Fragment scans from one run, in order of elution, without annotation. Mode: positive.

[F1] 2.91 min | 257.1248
- ++++, >50%: 229.1297	242.1106	240.1008	233.1124	241.0962	218.1175	213.1056	179.9647	185.1057	255.1491	101.0039	202.1284	179.1023	217.0914	220.1031	212.1090	201.1353	243.0792	146.0970
- +++, 15-50%: 155.0692	95.0864	144.0760	210.0166	242.8961	152.9869	186.0848	215.0916	219.1003

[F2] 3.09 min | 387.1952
- ++++, >50%: 387.1978
- ++, 4-15%: 136.9748	271.1170	385.2017	163.1144	219.1829	379.8409	289.1433	165.0674	179.0581	195.0272	195.9985	315.1643	181.0638	236.7595	198.1023	385.1568	249.1113	330.7979	274.9354	293.0757	112.0774	143.0863	166.0841	286.9735	289.1162	319.0879	323.0898

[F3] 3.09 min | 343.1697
- ++++, >50%: 343.1717
- +++, 15-50%: 263.1240	281.1313
- ++, 4-15%: 155.0666	173.0797	341.1620	292.0884	203.0973	256.9181	268.1595	225.0739	284.0656	179.0794	209.0399	324.3678	109.0949	149.1001	149.1293	243.0513	211.0881	123.0524	201.0715	259.1234	302.9743	267.1534	303.0574	305.1712	123.0833

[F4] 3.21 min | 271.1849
- ++++, >50%: 271.1862
- ++, 4-15%: 203.1073	163.1102	146.9932	202.0717	239.1079	217.2012	217.0956	127.1370	169.0468	181.1386	227.1234	156.0670	97.9942	145.1002	265.1660
- +, <4%: 162.1143	167.0833	183.1055	184.0540	191.1119	222.0443	245.9672	269.1129	48.0213	181.0208	203.0631	242.1954

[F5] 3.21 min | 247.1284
- ++++, >50%: 204.1073	247.1308
- +++, 15-50%: 203.1050	245.1390
- ++, 4-15%: 111.0451	74.8754	135.1140	174.0923	166.9650	163.1100	161.0593	205.1077	145.1007	146.0464	160.1059	189.1216	231.1246	161.1022	164.0689	192.0726	109.0657	109.0990	131.0804	217.0956	228.9602	105.0695	149.0976	175.0748

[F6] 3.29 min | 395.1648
- ++++, >50%: 395.1667
- +++, 15-50%: 214.1217
- ++, 4-15%: 255.1659	268.1165	187.0413	201.9440	231.1091	203.1044	285.0385	119.0905	341.0987	368.8883	145.0664	151.1066	201.1049	217.1158	235.1233	392.2636	393.2773	164.1069	170.9903	272.1302	177.1214	138.0902	214.2513	340.0959	207.1016	375.2650

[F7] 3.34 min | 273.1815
- ++++, >50%: 273.1835	271.1877
- +++, 15-50%: 231.1760	271.1263
- ++, 4-15%: 213.1629	175.0711	256.1303	153.0260	232.0956	119.0819	161.0943	105.0672	264.1005	187.0796	155.0690	194.9936	196.1068	198.9882	206.0805	230.1119	118.1196	228.0678	175.1510	207.0902	240.0966	181.0742	190.1163	233.1318

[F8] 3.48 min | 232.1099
- ++++, >50%: 232.1121
- +++, 15-50%: 217.0869
- ++, 4-15%: 174.0913	230.1148	177.0838	163.1169	150.0935	58.9365	174.0125	152.0037	158.0526	171.1391	173.0866	187.0553	101.0039	109.0990	141.0224	189.0886	120.0397	157.1098	219.9968	127.0473	131.0833	137.0949	189.1326	191.1006	154.0585	159.0651

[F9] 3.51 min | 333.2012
- ++++, >50%: 333.2008
- +++, 15-50%: 301.1781	256.1291	331.1844	316.2026	219.1388
- ++, 4-15%: 302.1813	317.2108	146.0658	296.7741	136.0911	124.0280	161.0999	183.1077	92.0561	162.0613	273.1990	290.0003	165.0905	260.1665	111.0830	149.0953	291.1606	302.1331	273.0379	273.1450	203.1031	235.1393

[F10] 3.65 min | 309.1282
- ++++, >50%: 309.1312
- ++, 4-15%: 223.0924	195.0604
- +, <4%: 231.1383	107.0877	116.9672	241.0663	225.0956	233.1503	235.0292	258.7365	133.8919	253.9629	280.0443	307.1484	160.1538	199.1119	209.1204	197.1034	220.1001	224.0975	307.1280	158.9270	244.1819	267.9150	292.1529	293.2119	91.0563

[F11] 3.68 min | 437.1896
- ++++, >50%: 437.1920
- ++, 4-15%: 435.2562	261.1496	434.2613	131.0886	435.2218	156.1168	319.1483	210.0884	135.0783	225.1276	160.0531	199.1485	229.1048	129.0653	222.0889	302.1892	338.3554	180.0768	346.0207	133.1077	255.1569	109.1011	203.8297	105.0686	223.0688	181.0637	198.0994

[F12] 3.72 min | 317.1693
- ++++, >50%: 317.1719
- ++, 4-15%: 240.9899	273.1449	315.2252	239.1632	133.0618	315.1870	135.0547	162.9713	189.0915	228.0968	128.0814	168.0417	260.1330	139.0065	134.9442	243.0853	253.8931	190.0936	315.1077	217.0752	241.0910
- +, <4%: 137.0587	286.1356	261.1818	302.1384	248.1353	58.0308

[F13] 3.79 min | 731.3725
- ++++, >50%: 437.1916
- +++, 15-50%: 438.1941	439.1974
- ++, 4-15%: 263.1348	343.1576	175.1118	335.8853	272.9425	264.1592	337.1997	107.0795	345.1736	268.0586	299.1549	149.0491	728.6896	729.3237	191.0728	589.3674	401.8541	550.1927	667.9923	713.0114	603.8542	213.8005	317.1777	524.3187	412.8970

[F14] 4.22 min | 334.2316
- ++++, >50%: 205.1444	103.0740
- +++, 15-50%: 331.0769	175.1040	285.1268	134.9628	173.8867	195.1191	288.0210	125.9975	101.0961	213.1609	294.9016	255.1413	272.9097	236.0650	175.1303	90.9975	151.0337	173.1238	288.2879	133.1010	145.0980	281.3284	309.9674	237.1273	293.0691	332.1746

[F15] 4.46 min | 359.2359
- ++++, >50%: 359.2404
- ++, 4-15%: 281.2026	186.0331	328.1373	357.1647	164.0767	283.0099	263.0572	315.1573	122.0635	299.2375	132.1062	320.8894	328.2579	341.1400	260.0758	341.0591	281.1580	289.0012	302.0051	229.0326	328.8748	352.9338
- +, <4%: 249.1365	318.0222	325.2179	331.1636	336.9081

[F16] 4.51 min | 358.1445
- ++++, >50%: 358.1466
- +++, 15-50%: 186.0310
- ++, 4-15%: 244.0779	170.0322	196.1126	122.0701	328.1372	341.9856	179.1031	284.9313	121.0666	212.9803	305.9954	255.1598	127.9394	57.9762	281.1176	330.0377
- +, <4%: 127.0584	211.0936	316.2000	243.0714	169.1062	199.1286	254.1720	305.3760	318.7782	281.2047

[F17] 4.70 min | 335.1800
- ++++, >50%: 335.1828
- +++, 15-50%: 333.1563
- ++, 4-15%: 333.2099	259.1657	273.1857	231.0824	276.3165	129.9873	264.8875	317.2146	294.9185	295.1931	65.0318	223.1372	103.0747	156.1119	271.9174	285.1607	295.0723	97.1312	247.9033	292.8985	232.9347	258.1510	316.0022	207.1135	225.1067	297.8996

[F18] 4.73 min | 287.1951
- ++++, >50%: 287.1975
- ++, 4-15%: 285.1831	211.1718	245.1563	249.1583	262.1572	244.1104	263.0990	172.9979	205.1588	217.1602	221.1200	205.1189	214.9164	216.0763	243.1380	247.1685	110.0804	256.1816	272.9357	155.1063	179.0926	205.0904	216.9051	227.1478	283.1403	201.0799	246.9797

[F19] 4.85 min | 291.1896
- ++++, >50%: 291.1930
- ++, 4-15%: 257.1898	160.1289	236.0925	159.0376	211.0652	262.9121	109.1054	105.1360	125.0586	240.1064	243.1042	239.9738	153.1027	182.9084	183.1427	258.0681	213.1288	240.0016	158.9222	187.0773	268.9098	238.9698	248.9921	184.0813	219.9439	222.1188	143.0864

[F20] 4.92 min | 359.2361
- ++++, >50%: 359.2375
- +++, 15-50%: 357.2429
- ++, 4-15%: 281.1575	357.1489	269.9252	341.1431	357.1917	273.1327	295.8964	338.8897	261.0905	322.0379	183.0292	207.1447	99.0530	244.8072	268.1786	205.1273	216.1434	340.1586	293.7775	311.0293	117.0318	124.1408	152.9793	193.0142	334.0051	285.2337

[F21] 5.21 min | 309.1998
- ++++, >50%: 307.2241	179.0663
- +++, 15-50%: 309.2036	207.0961	291.1854
- ++, 4-15%: 177.1234	307.1504	289.2121	179.0950	188.0909	141.1194	231.1062	138.0646	284.7028	227.0996	276.9053	176.1164	225.0795	249.1769	78.0884	180.0676	269.2749	230.0967	239.9332	287.9190	293.2081	55.0779	288.9364

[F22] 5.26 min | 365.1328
- ++++, >50%: 365.1353
- ++, 4-15%: 343.1728	341.1411	253.2085	219.0531	151.0384	291.7039	142.0548	303.1127	248.9384	268.1886	333.2020	163.1118	287.2071	300.8714	205.0305	317.1990	343.0613	175.1195	212.9194	318.1959	336.1221	169.0158	272.2226	181.0556	355.1918	229.0776	281.1812

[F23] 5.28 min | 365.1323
- ++++, >50%: 365.1347
- ++, 4-15%: 325.1735	343.1783	323.1933	328.1932	278.1858
- +, <4%: 149.0686	307.1773	152.1364	226.1862	233.0776	339.8987	361.1966	204.8940	213.1259	189.0698	234.1514	247.1363	324.1386	145.0980	295.0759	123.0061	167.0629	241.0696	287.0287	294.0887	334.1913	349.9341

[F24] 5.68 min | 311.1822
- ++++, >50%: 311.1867	211.0640
- +++, 15-50%: 309.1266	293.0652	247.0953	125.9191	163.1142	245.0472	229.0685	275.0440	270.9236	293.1640	217.0750	165.0595	157.0996	221.1465	250.2180	278.2252	179.0738	177.1163	295.0754	253.2021	291.1263	295.9137	225.0737	235.1420	267.1335	304.1599

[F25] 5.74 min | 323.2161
- ++++, >50%: 207.0971	321.2402
- +++, 15-50%: 323.2178	208.1047	303.2273	163.1070
- ++, 4-15%: 247.2034	277.2144	305.2084	277.1714	229.0804	139.0744	321.2831	181.1143	137.0515	77.9952	119.0825	265.2337	178.1294	195.1325	165.0824	125.1008	177.1258	305.1567	138.0692	180.0312	228.1836	103.0523

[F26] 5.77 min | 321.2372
- ++++, >50%: 321.2393
- +++, 15-50%: 207.0983
- ++, 4-15%: 303.2277	163.1037	297.1237	319.0807	208.0987	319.1851	255.1347	137.0983	287.1870	145.0955	135.0575	221.1112	235.9975	198.7863	112.0752	125.0585	256.1753	307.2643	263.1427	266.1230	274.8990	282.2434	284.1729	126.1001	242.0376	165.1210

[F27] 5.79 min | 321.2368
- ++++, >50%: 321.2394
- ++, 4-15%: 163.1083	303.2345	208.1050	292.1736	287.1299	319.0774	160.1489	95.0049	272.0160	319.2312	163.0687	199.0672	188.0230	281.2549	285.2746	314.9913	133.0390	273.8837	301.0996	152.1069	293.2053	56.0438	226.0844	305.1296	220.0324	245.0475	305.2413

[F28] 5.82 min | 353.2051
- ++++, >50%: 353.2059
- ++, 4-15%: 333.1692	159.1127	337.2212	254.8548	351.2529	337.0129	311.2121	240.9117	296.6743	336.1810	219.7901	329.1995	351.1168	315.1464	212.9252	232.0150	261.1301	179.1085	199.0332	217.9498	307.9064	231.1760	307.1943	210.9086	109.1073	204.1082	210.0222

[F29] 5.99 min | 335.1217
- ++++, >50%: 335.1241
- ++, 4-15%: 333.2018	333.1405	319.1929	245.2220	185.1532	189.0122	287.1770	306.1838	231.1006	304.2019	170.0058	307.9381	205.0839	179.0687	273.1364	111.1186	259.1138	263.9360	159.1128	201.1252	207.1364	294.1841	317.2090	149.8935	218.1469	243.9986	328.8785

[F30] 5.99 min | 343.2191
- ++++, >50%: 343.2214
- ++, 4-15%: 165.0572	273.1299	163.0712	149.0929	109.0887	273.2582	248.1291	270.1448	302.1400	299.1583	152.9524	299.1824	328.2327	226.1711	302.2033

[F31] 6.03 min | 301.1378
- ++++, >50%: 301.1407
- ++, 4-15%: 299.1800	241.0568	228.1115	281.1714	162.0787	271.0814	133.1030	165.0365	279.0447	223.0626	169.9718	258.2831	122.0607	195.1159	139.1073	187.1477	217.0515	245.0715	214.8083
- +, <4%: 114.0688	187.0932	220.8535	271.1889	297.0616	199.9270	263.1375	152.8734

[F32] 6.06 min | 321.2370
- ++++, >50%: 321.2392
- +++, 15-50%: 319.2225	303.2315
- ++, 4-15%: 319.1831	304.2378	207.1022	257.1416	305.2548	188.0967	257.0586	179.0678	278.2147	255.1730	89.0731	142.0407	148.0788	228.9333	237.1156	183.1131	192.9068	245.2251	172.1118	231.0916	245.0475	266.9615	302.1678	243.1290	263.2091

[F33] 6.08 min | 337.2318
- ++++, >50%: 337.2344	149.0944
- +++, 15-50%: 335.1260	319.2249	194.1271	177.1259
- ++, 4-15%: 335.2135	166.0971	150.0947	319.1869	195.1330	264.1722	296.2527	195.0981	258.2713	320.2517	276.9490	237.1518	178.1353	209.1165	222.1247	223.1290	235.1313	279.2304	196.1128	185.1359	321.1677	165.1365

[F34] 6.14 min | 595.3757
- ++++, >50%: 595.3801
- ++, 4-15%: 127.1167	333.1618	309.1158	435.9669	340.1991	227.0936	319.2169	335.1956	319.1194	353.2250	232.0937	174.0307	317.1057	279.1820	419.0868	593.2721	251.1255	263.1246	278.8928	314.2141	450.2995	479.9086	509.2695	593.3594	214.0447	215.0037	199.1033

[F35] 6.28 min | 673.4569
- ++++, >50%: 359.2165
- +++, 15-50%: 341.2056	360.2216
- ++, 4-15%: 217.0822	103.9849	215.0527	229.0763	188.0746	357.1967	342.2055	121.0667	233.0690	337.2345	373.2146	187.0771	155.0741	224.1163	313.1780	371.2088	159.0776	145.0244	205.0771	250.1741	319.2336	544.2654	118.9626	157.1131	231.0490

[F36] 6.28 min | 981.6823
- ++++, >50%: 667.4435	353.1996	211.0634	335.1885
- +++, 15-50%: 229.0755	668.4489	371.2068	507.3014	247.0870	354.2026	359.2164
- ++, 4-15%: 243.0893	673.4584	383.1743	669.4487	631.4156	336.1876	341.2009	979.5364	535.3275	508.3026	248.0878	649.4197	650.4147	384.1832	257.1099	411.2082	230.0772

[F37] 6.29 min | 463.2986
- ++++, >50%: 463.3006
- ++, 4-15%: 353.1995	211.0629	460.9479	121.0382	293.0960	362.2031	410.1431	215.0915	308.1406	395.1828	119.0821	357.2242	140.1776	195.0688	212.0723	371.1363	419.1842	281.9493	368.0065	371.2052	424.9769	170.0965	204.0912	227.0549	260.1599	335.1523	156.0812

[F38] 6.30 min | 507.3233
- ++++, >50%: 507.3279
- +, <4%: 369.1871	185.1382	353.1882	205.1029	323.1565	504.3235	282.0694	369.2252	171.0721	456.0873	137.0981	381.1514	437.3644	457.7551	350.8426	174.0386	183.0951	184.0917	229.0775	414.6615	221.0784	267.0977	278.1057	454.7197	505.3499	177.0898	199.0897

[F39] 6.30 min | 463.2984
- ++++, >50%: 463.3028
- ++, 4-15%: 336.1876	229.0706	211.0599	299.1510	357.8712	400.1954	298.9961	323.9625	338.1611	410.9977	185.0949	461.2022	216.0645	275.1793	363.2035	323.1332	327.0254	131.0695	181.1057	397.2346	422.9911	461.2749	87.9121	199.0921	305.8248	376.2300	156.0820

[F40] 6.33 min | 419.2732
- ++++, >50%: 419.2741
- ++, 4-15%: 338.2384	337.2336	333.1503	371.2259	339.2421	141.0721	267.1891	332.9952	353.2085	155.0692	251.0628	341.2151	209.1810	359.1954	181.0798	359.1605	417.0771	308.9098	85.8769	173.1289	294.1261	355.2334	358.1729	132.0879	207.0935	229.1079	329.1926

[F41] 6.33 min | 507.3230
- ++++, >50%: 507.3299
- ++, 4-15%: 335.1852	170.8632	247.0878	493.3131	168.8374	138.0929	421.4785	264.1656	283.0702	155.0643	338.1762	95.0845	248.0789	317.2489	285.0493	354.1913	448.2246	504.3326	231.1096	243.1134	184.0406	170.0888	171.0610	353.1966	421.2082	455.2298	275.1056

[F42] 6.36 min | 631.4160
- ++++, >50%: 319.2240
- +++, 15-50%: 320.2267
- ++, 4-15%: 337.2331	207.0983

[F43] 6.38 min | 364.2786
- ++++, >50%: 234.1463
- +++, 15-50%: 235.1432	207.0962	211.0634	346.2717
- ++, 4-15%: 198.1245	242.1335	223.1252	275.1960	298.2568	252.1550	208.7867	193.1456	265.1368	111.0535	200.0426	229.0741	247.7779	180.1409	209.1204	109.0969	213.0618	231.0857	248.9761	262.2216	335.2032	197.1396	213.0946

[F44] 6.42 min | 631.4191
- ++++, >50%: 319.2241
- +++, 15-50%: 337.2317	320.2256
- ++, 4-15%: 321.2277	339.1867	373.1787	306.9292	240.1307	316.2178	349.1411	429.2113	449.1776	504.8552	234.0658	494.1794	158.9595	450.1688	471.2152	115.9471	165.0697	520.8056	625.3657	308.1508	534.4750	238.1271	239.1663	281.1977	161.0946

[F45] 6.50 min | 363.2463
- ++++, >50%: 363.2491
- +++, 15-50%: 234.1459
- ++, 4-15%: 323.1954	193.1361	222.1397	335.1959	361.2289	323.0498	346.2724	237.1178	229.0790	342.1735	100.9999	264.1299	322.2169	297.1133	223.1074	263.1894	194.1525	208.1384	150.0913	234.7790	307.7109	317.2062	235.1482	198.7806	247.0922	221.1525

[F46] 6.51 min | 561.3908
- ++++, >50%: 561.3976
- ++, 4-15%: 506.8026	357.1714	439.0354	262.1701	301.1408	499.1341	151.0555	497.2771	215.0944	149.0733	123.0589	298.8965	424.8888	224.9155	289.1364	518.2925	209.1636	341.2023	486.3530	295.1132	544.7205	273.8802	333.3147	449.1814	512.7793	543.6711	218.1056

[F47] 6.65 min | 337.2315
- ++++, >50%: 207.0989
- +++, 15-50%: 337.2357	319.2238	177.1222
- ++, 4-15%: 165.0903	208.1001	295.1919	147.0753	212.1650	258.2788	125.0964	335.2151	157.1780	195.1346	200.0933	306.0653	207.1388	166.1251	320.2343	97.0273	305.2128	178.1205	268.9226	290.9397	161.1478	275.2125	291.1942	110.0971

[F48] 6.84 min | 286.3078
- ++++, >50%: 286.3101
- +++, 15-50%: 284.2953
- ++, 4-15%: 284.3251	220.9293
- +, <4%: 157.9926	217.0975	207.1336	256.9724	275.0839	226.9111	251.2962	146.1187	188.0312	113.0636	163.0738	240.2420	267.1176	194.0806	229.0748	232.1001	260.0958	191.1141	229.1562	243.2034	259.1241	153.9707	186.0876	198.0855

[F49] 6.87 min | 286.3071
- ++++, >50%: 286.3105
- +++, 15-50%: 284.3295
- ++, 4-15%: 220.9384	238.2993	269.2263	194.0944	274.1109	284.3001	155.0717	252.1393	113.0593	199.1485	221.0343	262.9701	121.0996	159.1354
- +, <4%: 206.1436	231.0491	264.2174	105.0706	221.1083	275.1532	145.1027	201.0828	284.1092	252.8984	267.1989	116.0994

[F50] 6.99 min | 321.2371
- ++++, >50%: 321.2379
- ++, 4-15%: 319.1949	319.1538	319.2233	147.1209	306.0510	279.1786	135.0527	305.1255	132.0900	299.0889	296.6809	264.1943	151.0725	290.8884	191.1742	267.2147	146.1136	213.1342	226.0420	265.8629	117.0663	137.0561	261.7188	281.2443	224.0714	185.0353
- +, <4%: 169.1010

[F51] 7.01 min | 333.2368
- ++++, >50%: 333.2362
- ++, 4-15%: 220.9320	285.7143	204.9817	331.2675	226.2124	266.1744	229.1525	305.1843	319.0444	237.0775	319.3054	212.1240	97.0643	201.0343	331.2170	232.9128	113.1331	150.0247	175.1482	238.2189	317.2835	219.2029	258.2719	163.1445	246.1791	153.1244	188.0989

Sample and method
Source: Cyanobacteria
Instrument: maXis
Preparation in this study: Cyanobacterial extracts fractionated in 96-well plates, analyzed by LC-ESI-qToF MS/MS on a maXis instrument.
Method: LC-ESI-qToF MS/MS, maXis
Project: Cyanobacteria
